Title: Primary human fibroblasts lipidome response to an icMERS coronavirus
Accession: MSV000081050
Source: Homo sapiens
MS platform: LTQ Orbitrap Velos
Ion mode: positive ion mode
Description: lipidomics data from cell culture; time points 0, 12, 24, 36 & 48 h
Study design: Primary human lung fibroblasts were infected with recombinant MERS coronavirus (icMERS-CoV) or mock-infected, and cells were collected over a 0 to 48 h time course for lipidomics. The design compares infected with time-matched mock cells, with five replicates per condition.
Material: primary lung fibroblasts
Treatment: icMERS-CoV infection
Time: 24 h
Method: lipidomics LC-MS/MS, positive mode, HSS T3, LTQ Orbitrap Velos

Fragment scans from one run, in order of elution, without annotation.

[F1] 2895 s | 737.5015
<peaks>
184.0735;100.0
185.0769;15.0
300.3537;4.3
300.9309;4.7
503.6650;4.6
552.5112;8.3
566.1727;4.7
585.6761;4.2
596.4771;24.3
639.4314;8.6
670.8763;4.0
688.6295;4.2
</peaks>

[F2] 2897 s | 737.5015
<peaks>
183.9913;18.6
551.7341;8.2
552.6251;100.0
596.6083;79.6
639.5690;14.2
662.7894;4.7
679.6699;8.7
719.6566;7.0
720.7457;6.9
</peaks>

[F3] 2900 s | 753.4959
<peaks>
184.0532;100.0
184.9954;13.3
393.3742;21.1
579.8383;16.2
621.6835;13.0
641.8469;12.4
647.5701;22.6
653.3392;14.3
678.9073;13.8
679.8787;14.3
680.6632;40.0
690.5768;25.3
693.7094;32.1
694.4331;57.2
695.8451;26.3
706.6642;13.6
735.8513;14.0
736.7297;41.1
</peaks>

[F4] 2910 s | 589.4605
<peaks>
233.2267;9.3
251.1817;18.4
315.2803;6.1
337.3038;8.1
339.3454;35.8
432.6682;9.8
447.4115;7.8
479.7427;10.6
504.1642;7.6
515.6703;10.4
521.4888;9.7
529.4676;12.6
531.4319;100.0
552.6393;6.3
553.6224;8.7
570.7201;8.5
571.5778;68.4
572.6818;7.8
</peaks>

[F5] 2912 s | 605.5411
<peaks>
135.0473;7.1
150.1093;9.0
151.0904;7.5
247.2162;15.6
248.2139;22.2
249.1598;8.6
265.2045;100.0
266.2133;97.1
267.2032;25.1
321.3318;11.1
322.3168;33.0
323.3455;10.3
530.6494;14.4
531.6128;14.8
545.4559;8.2
549.4271;12.7
587.6196;20.3
588.6462;8.7
</peaks>

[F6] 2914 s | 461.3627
<peaks>
85.0127;34.3
99.0447;40.4
113.0200;8.6
141.0318;77.3
148.9771;11.7
155.0628;66.1
289.1440;100.0
303.0963;83.5
307.1716;42.8
321.1701;29.7
</peaks>

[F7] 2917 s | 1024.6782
<peaks>
264.3040;5.5
520.5427;72.8
538.5355;10.6
682.7113;11.7
700.5859;5.4
844.7269;15.0
861.3578;5.1
862.6373;8.3
1006.0299;8.6
1006.8043;100.0
1007.6168;6.0
</peaks>

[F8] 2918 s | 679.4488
<peaks>
183.9975;100.0
184.9933;21.2
567.3455;19.8
623.4768;97.4
</peaks>

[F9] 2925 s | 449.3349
<peaks>
85.0382;28.6
99.0396;19.1
141.0816;73.8
142.0951;49.4
143.1593;13.1
148.9672;21.0
151.1140;9.1
289.3128;47.3
290.2148;83.8
291.1684;100.0
307.3834;8.2
308.3176;29.3
309.3206;31.7
389.3681;6.1
391.4482;23.3
393.3718;9.3
413.4924;9.4
431.5086;92.3
</peaks>

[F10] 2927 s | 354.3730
<peaks>
103.0592;100.0
131.0372;4.5
137.9459;15.2
175.1430;54.1
195.1768;5.1
222.2552;10.8
230.0382;4.0
268.9244;6.7
277.3398;7.9
282.2748;4.9
291.2937;4.8
294.3279;5.5
296.2201;5.5
297.2558;6.3
299.1708;6.4
326.3654;4.3
336.3123;53.7
345.2640;7.4
</peaks>

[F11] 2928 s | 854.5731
<peaks>
184.0583;100.0
184.8893;8.5
353.3815;11.5
481.4111;7.5
631.1153;12.7
669.5672;9.3
671.6523;12.4
683.5279;5.4
700.6788;5.9
702.5095;9.0
726.9188;7.5
767.6137;8.9
796.7714;17.6
807.7642;7.3
810.6094;6.5
818.9550;6.3
836.7980;35.0
837.5770;21.0
</peaks>

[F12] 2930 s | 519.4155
<peaks>
213.1081;4.1
265.2977;6.6
445.5085;5.4
461.7324;7.9
474.4681;11.9
483.5212;10.7
484.4265;7.5
490.5501;7.0
491.5128;4.1
500.5511;7.2
501.5583;100.0
502.5334;13.5
503.3769;5.4
510.9677;7.1
</peaks>

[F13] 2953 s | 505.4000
<peaks>
249.1661;5.3
283.3319;6.7
297.0671;5.0
306.2977;4.6
341.2411;4.4
393.0638;4.3
403.3865;5.5
431.5266;8.6
445.3482;18.5
447.4969;22.5
459.5335;6.1
486.4949;9.0
487.5877;100.0
488.5526;21.0
489.3167;6.4
496.9121;6.4
</peaks>

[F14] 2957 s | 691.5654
<peaks>
184.0501;100.0
185.0324;28.2
186.0748;13.0
673.6841;16.6
</peaks>

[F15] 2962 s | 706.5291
<peaks>
184.0735;100.0
185.0770;23.2
186.0777;10.1
</peaks>

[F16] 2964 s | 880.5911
<peaks>
120.8422;5.6
125.0006;7.2
172.9608;5.9
184.0735;100.0
211.7845;5.3
220.7735;4.8
240.7341;5.1
263.2184;5.1
397.4181;4.6
405.1742;5.7
465.2358;22.4
509.2036;29.0
652.4706;4.8
684.9609;6.1
699.3241;5.6
746.6879;5.4
793.4765;51.0
</peaks>

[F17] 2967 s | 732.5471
<peaks>
184.0068;100.0
185.0326;19.3
186.0553;7.0
578.6575;10.7
</peaks>

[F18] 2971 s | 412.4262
<peaks>
171.0055;13.6
189.0159;22.5
300.3262;25.0
301.1410;100.0
394.4049;16.1
</peaks>

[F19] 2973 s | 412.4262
<peaks>
102.0545;4.5
128.0707;6.1
300.3342;55.4
301.1651;59.2
324.2860;4.4
334.3531;5.3
352.3776;15.7
354.3544;12.6
355.9555;5.2
367.4237;6.6
368.3620;18.8
377.4355;10.0
394.4591;100.0
404.3945;5.4
</peaks>

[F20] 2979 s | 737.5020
<peaks>
184.0735;25.5
299.1433;7.2
327.1743;15.5
345.1848;6.5
552.5099;5.2
605.3744;5.5
639.4403;100.0
661.4380;5.7
</peaks>

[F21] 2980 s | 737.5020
<peaks>
184.0503;5.9
551.6750;4.7
552.6346;33.9
639.5873;100.0
679.6118;18.4
</peaks>

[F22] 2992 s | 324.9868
<peaks>
99.1130;8.0
171.0984;19.5
179.1772;8.3
219.1086;8.4
264.0447;6.8
264.7819;6.5
267.0812;4.8
269.2451;30.0
290.2506;12.7
295.1487;7.7
306.2519;78.0
307.2730;100.0
</peaks>

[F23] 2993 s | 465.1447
<peaks>
123.1164;6.5
131.1671;4.0
147.0653;7.4
149.0451;21.9
150.0442;10.1
151.0417;13.9
167.0555;4.0
342.0185;20.4
343.0157;47.6
344.0157;90.4
359.0270;4.3
360.0284;27.5
361.0271;42.4
362.0264;100.0
432.0876;51.5
</peaks>

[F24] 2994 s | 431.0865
<peaks>
341.0784;27.3
342.0754;52.4
343.0567;100.0
359.0526;8.0
360.0934;14.1
361.0468;30.0
</peaks>

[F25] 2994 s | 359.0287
<peaks>
136.9706;83.6
148.1080;81.8
149.0081;82.9
181.1291;100.0
193.2112;87.8
295.3525;87.3
</peaks>

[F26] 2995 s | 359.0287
<peaks>
106.9997;20.8
122.9779;18.4
125.1353;14.0
149.1490;33.6
161.1053;14.3
169.1036;16.7
177.0924;15.9
231.1940;15.9
257.2090;24.5
285.2006;14.9
286.9674;19.4
298.2839;20.1
323.2683;39.9
331.4024;17.4
341.3908;100.0
342.1837;51.1
343.1938;19.2
350.4204;12.8
</peaks>

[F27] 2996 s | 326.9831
<peaks>
310.9639;0.9
326.9847;100.0
</peaks>

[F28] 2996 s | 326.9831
<peaks>
183.1191;4.1
239.2390;5.3
241.9777;4.9
251.1206;100.0
267.2784;14.0
271.3195;9.7
309.3456;23.7
318.3612;4.9
</peaks>

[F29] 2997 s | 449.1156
<peaks>
147.0660;6.8
149.0450;33.9
149.0618;7.0
150.0444;7.1
151.0417;35.7
167.0547;7.2
169.0534;5.3
227.0394;11.1
327.9865;6.1
328.9804;10.9
340.9951;15.8
343.0160;47.2
344.0155;31.2
345.0131;100.0
361.0265;57.3
362.0265;35.4
363.0236;99.8
433.0843;7.9
</peaks>

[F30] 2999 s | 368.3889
<peaks>
106.0863;0.7
353.2116;1.7
368.3891;100.0
</peaks>

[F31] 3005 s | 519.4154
<peaks>
393.4064;4.9
443.3504;5.9
459.5443;7.6
461.5128;16.2
463.4915;10.1
473.5370;8.1
474.4721;4.2
483.5035;7.8
501.5222;100.0
502.6606;18.8
511.1093;7.1
</peaks>

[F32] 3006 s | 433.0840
<peaks>
98.9839;10.5
147.0654;6.7
149.0450;42.4
149.0624;8.1
150.0440;14.2
151.0416;41.6
167.0554;7.4
227.0394;6.1
328.9820;8.5
342.0172;10.7
343.0155;61.1
344.0158;61.3
345.0133;99.1
360.0295;10.9
361.0263;65.3
362.0267;64.8
363.0240;100.0
433.0854;13.0
</peaks>

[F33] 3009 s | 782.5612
<peaks>
183.9829;100.0
184.9654;18.7
186.0647;6.6
599.5761;4.8
628.6237;4.6
641.6410;4.8
723.5561;20.1
</peaks>

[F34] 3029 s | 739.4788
<peaks>
597.6461;9.9
598.6119;100.0
641.5786;14.6
647.5538;5.0
722.3873;11.5
</peaks>

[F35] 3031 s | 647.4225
<peaks>
479.2347;11.3
535.2973;73.2
591.3598;100.0
647.4222;66.9
</peaks>

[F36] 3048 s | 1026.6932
<peaks>
522.7365;30.5
540.6230;100.0
702.6078;16.6
864.6743;23.5
1008.9918;5.4
</peaks>

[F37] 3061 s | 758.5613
<peaks>
183.9863;100.0
184.9747;24.9
185.9874;11.1
604.6111;6.6
</peaks>

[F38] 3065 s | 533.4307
<peaks>
136.9974;5.1
305.2413;4.1
325.2655;4.1
367.4460;4.1
393.3754;5.8
437.3414;4.1
449.4770;5.0
473.4343;12.4
475.5185;14.7
476.9134;7.8
488.4681;7.9
490.5741;4.9
501.5204;4.7
505.5724;4.8
513.2329;8.3
515.5592;100.0
516.3751;22.9
525.0381;11.2
</peaks>

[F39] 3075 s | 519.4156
<peaks>
279.2222;5.6
459.4385;13.0
461.4379;13.1
463.4400;6.7
501.5052;100.0
502.4789;15.6
511.1452;5.2
</peaks>

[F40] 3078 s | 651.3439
<peaks>
277.2645;10.8
295.2867;96.1
322.0172;48.6
632.8657;5.4
634.2862;100.0
</peaks>

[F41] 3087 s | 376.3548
<peaks>
97.0355;9.1
109.0805;10.8
113.0052;8.1
184.1190;20.2
193.9162;7.9
232.1544;15.5
256.1694;11.7
262.2682;8.9
293.2673;22.0
294.2596;11.2
302.2548;7.5
316.3387;13.3
317.1872;8.1
322.3918;6.7
341.2960;20.1
358.3958;100.0
359.3072;25.3
367.4177;8.4
</peaks>

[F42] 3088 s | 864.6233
<peaks>
184.0743;5.1
236.0408;4.4
651.7269;18.2
679.6832;100.0
779.7887;5.7
805.7619;15.1
806.7537;58.8
846.9700;12.8
</peaks>

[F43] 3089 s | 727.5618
<peaks>
146.9818;27.5
504.5052;4.1
542.4911;16.6
543.4945;60.0
544.4969;100.0
667.4871;10.9
668.4899;30.5
</peaks>

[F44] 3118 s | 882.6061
<peaks>
183.9569;100.0
185.0219;7.6
418.3747;5.5
498.3775;6.2
552.4226;10.2
611.5459;7.1
613.5923;13.7
619.6746;6.4
627.1224;8.6
661.6993;9.0
666.4262;5.6
697.7949;8.7
731.6011;6.9
795.7200;54.7
822.8780;6.3
824.2456;18.0
840.2604;12.6
864.9008;20.7
</peaks>

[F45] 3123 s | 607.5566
<peaks>
135.0663;11.7
137.0154;10.0
149.1230;8.6
165.0771;7.5
247.2661;21.8
248.1843;19.2
249.2547;11.0
250.2436;9.2
265.2119;86.9
266.2161;100.0
267.2310;46.4
268.3005;31.0
321.3108;13.4
322.2935;17.1
532.6718;18.7
533.6702;12.7
551.4710;11.9
589.5456;11.9
</peaks>

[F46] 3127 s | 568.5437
<peaks>
229.2860;9.6
338.7877;5.5
429.3130;7.3
430.4983;5.8
451.0057;4.6
477.4802;4.7
496.5428;6.8
505.5674;11.6
508.7120;11.3
510.4626;100.0
512.4772;26.4
523.4706;24.9
532.9324;12.0
533.7681;4.4
549.4865;9.2
550.6158;59.0
551.5936;53.9
562.9469;4.9
</peaks>

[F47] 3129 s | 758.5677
<peaks>
184.0107;100.0
185.0218;21.9
186.0056;7.5
538.5998;5.3
682.6497;46.5
700.7047;31.1
</peaks>

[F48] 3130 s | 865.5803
<peaks>
184.0131;8.8
605.6965;6.2
606.5508;9.8
612.3983;6.3
680.6958;12.5
681.7162;100.0
683.6425;7.6
724.6556;6.3
735.7805;8.6
748.9213;5.8
769.0889;6.4
786.2496;6.2
790.4622;11.9
806.7903;13.8
807.7596;19.1
808.7924;18.9
821.7451;6.1
848.9377;12.0
</peaks>

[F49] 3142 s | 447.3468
<peaks>
85.0666;24.6
99.0426;17.8
141.0405;78.6
148.9493;7.6
289.1173;100.0
307.1887;34.6
</peaks>

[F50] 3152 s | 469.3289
<peaks>
171.0287;9.2
179.0757;9.6
193.1700;5.8
195.1212;5.1
217.0526;11.7
323.3529;7.9
329.2266;85.3
340.3802;6.1
382.4074;6.6
393.4178;9.0
409.1732;13.5
411.5004;16.0
422.7756;6.2
425.3590;5.0
433.4593;11.7
451.4353;89.1
452.5521;100.0
461.2114;17.1
</peaks>

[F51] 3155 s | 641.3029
<peaks>
249.2013;5.4
267.3079;77.8
340.0915;34.7
623.2775;13.2
624.3083;100.0
</peaks>

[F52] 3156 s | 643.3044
<peaks>
267.2279;59.0
268.2685;20.9
269.3368;18.3
285.3137;6.4
340.0648;11.5
341.2297;10.4
342.0638;17.4
359.4256;14.0
624.7086;8.1
626.2458;100.0
</peaks>

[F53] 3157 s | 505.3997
<peaks>
323.4035;4.4
417.7030;5.8
449.5239;8.1
486.5580;4.8
487.5918;100.0
488.5768;11.2
496.9585;4.7
</peaks>

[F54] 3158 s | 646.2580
<peaks>
226.1519;6.9
286.3158;9.8
308.3311;18.7
341.6826;6.6
360.3977;17.0
526.5440;10.0
545.7084;7.7
557.7555;6.3
569.7072;6.2
585.8147;15.8
586.7488;7.7
588.6768;9.8
589.7695;6.8
602.3217;6.8
604.5956;8.5
627.7450;27.3
628.8059;100.0
629.7073;49.7
</peaks>

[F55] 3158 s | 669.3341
<peaks>
95.0850;4.3
146.9818;100.0
311.2940;5.6
523.4722;40.9
544.4968;12.0
545.4543;29.2
</peaks>

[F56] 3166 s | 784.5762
<peaks>
184.0540;100.0
185.0251;20.5
185.9910;4.6
643.7249;15.2
</peaks>

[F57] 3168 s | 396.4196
<peaks>
88.1112;10.4
110.1377;11.1
163.0029;9.0
165.1586;8.9
168.1623;9.2
169.1273;9.9
228.1822;13.1
261.2659;11.3
270.3355;62.9
276.2596;11.5
293.1822;16.6
312.3633;22.1
336.3268;26.2
337.2992;9.7
354.4392;15.4
360.3427;19.7
379.4102;100.0
387.6803;22.3
</peaks>

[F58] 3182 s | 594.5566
<peaks>
284.1584;5.2
295.0660;5.1
453.5352;29.5
478.5341;5.5
518.4016;6.1
520.4932;4.4
534.3752;5.0
535.4426;5.5
536.5688;22.4
549.6129;5.6
559.6489;14.7
566.6010;4.7
576.5253;100.0
577.5571;36.4
585.7662;12.9
</peaks>

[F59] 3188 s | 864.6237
<peaks>
679.7051;96.9
732.7944;19.6
733.7043;100.0
805.7112;4.2
806.6902;34.3
</peaks>

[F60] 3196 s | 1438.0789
<peaks>
705.8812;23.9
706.7128;63.6
720.7245;8.0
732.6901;100.0
733.6676;12.9
746.7032;12.2
915.7883;32.2
916.7538;12.0
</peaks>

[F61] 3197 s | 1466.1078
<peaks>
732.6896;65.7
733.7234;100.0
734.6962;49.7
746.7566;7.5
747.7034;13.4
748.7054;8.3
916.7906;5.3
917.8796;4.3
1407.1943;6.2
</peaks>

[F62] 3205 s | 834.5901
<peaks>
184.0403;100.0
185.0218;25.1
186.0408;7.8
649.7101;4.4
747.6625;42.8
</peaks>

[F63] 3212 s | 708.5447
<peaks>
124.9997;5.9
184.0734;100.0
185.0769;27.2
186.0776;13.2
</peaks>

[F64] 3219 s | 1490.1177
<peaks>
732.6455;94.2
746.6894;12.5
758.0194;6.9
758.6877;100.0
772.6800;14.8
915.6675;5.0
941.7185;5.6
1431.1582;5.5
</peaks>

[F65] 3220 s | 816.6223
<peaks>
184.0305;12.2
629.7087;5.3
630.7342;8.0
631.6866;100.0
675.6271;36.4
718.6240;8.0
757.5960;5.9
758.6891;8.8
</peaks>

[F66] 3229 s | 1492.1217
<peaks>
732.7209;59.2
733.6772;82.6
734.6628;36.1
746.6885;7.3
747.7010;10.2
748.7893;4.1
758.6967;62.1
759.6908;100.0
760.6792;48.6
772.7083;8.4
773.7108;12.3
774.7026;7.3
916.8784;4.1
942.8666;5.0
1433.2855;8.5
</peaks>

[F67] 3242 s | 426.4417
<peaks>
97.1104;20.9
128.1081;40.0
155.1317;100.0
156.0861;38.2
184.0942;39.1
223.2792;28.9
259.3124;51.3
276.3167;49.5
300.2629;34.8
309.9265;30.8
325.2839;42.1
328.3582;66.5
338.6783;27.2
366.3902;23.1
369.3401;24.0
371.3678;26.7
381.4300;27.2
418.0363;78.8
</peaks>

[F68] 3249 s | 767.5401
<peaks>
184.0736;100.0
185.0774;17.2
186.0785;5.7
264.2687;8.7
265.2723;6.3
339.2899;4.6
340.2936;6.4
627.5268;14.2
670.4751;6.8
</peaks>

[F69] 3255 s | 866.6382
<peaks>
653.6590;5.7
681.7812;100.0
683.4540;8.6
725.7369;11.0
734.7844;8.0
735.7766;4.5
806.7086;4.8
808.1625;13.2
808.7972;99.5
848.8666;4.6
</peaks>

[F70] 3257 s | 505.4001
<peaks>
223.0671;6.0
281.1807;8.4
283.1890;13.8
285.2559;8.7
343.2709;6.5
355.1397;22.5
417.2455;13.0
446.3932;7.0
448.4740;11.4
449.4690;6.4
460.5187;8.5
463.4479;7.8
477.5799;6.5
486.7574;15.2
487.5226;100.0
488.5218;18.0
489.2311;6.2
496.8276;27.1
</peaks>

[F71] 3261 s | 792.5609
<peaks>
184.0535;9.0
605.6787;14.3
606.7325;19.6
607.6855;100.0
651.6494;91.9
</peaks>

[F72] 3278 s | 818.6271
<peaks>
184.0916;27.6
631.7498;17.8
632.7350;20.6
633.7782;100.0
635.6229;15.6
638.7181;16.8
675.8608;8.3
677.6267;52.7
720.6108;11.1
758.7478;4.7
759.6325;80.6
760.6611;23.2
800.8398;8.9
</peaks>

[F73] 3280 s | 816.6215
<peaks>
183.9799;7.7
631.6680;100.0
675.6411;35.2
758.7082;12.3
</peaks>

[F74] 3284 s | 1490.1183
<peaks>
732.7244;86.9
733.7201;75.2
746.7228;14.6
747.7925;9.2
758.7179;100.0
759.7262;91.2
772.7100;13.2
773.7642;12.8
915.7769;5.2
916.8695;4.7
941.7279;4.2
942.8047;6.2
1432.2253;7.9
</peaks>
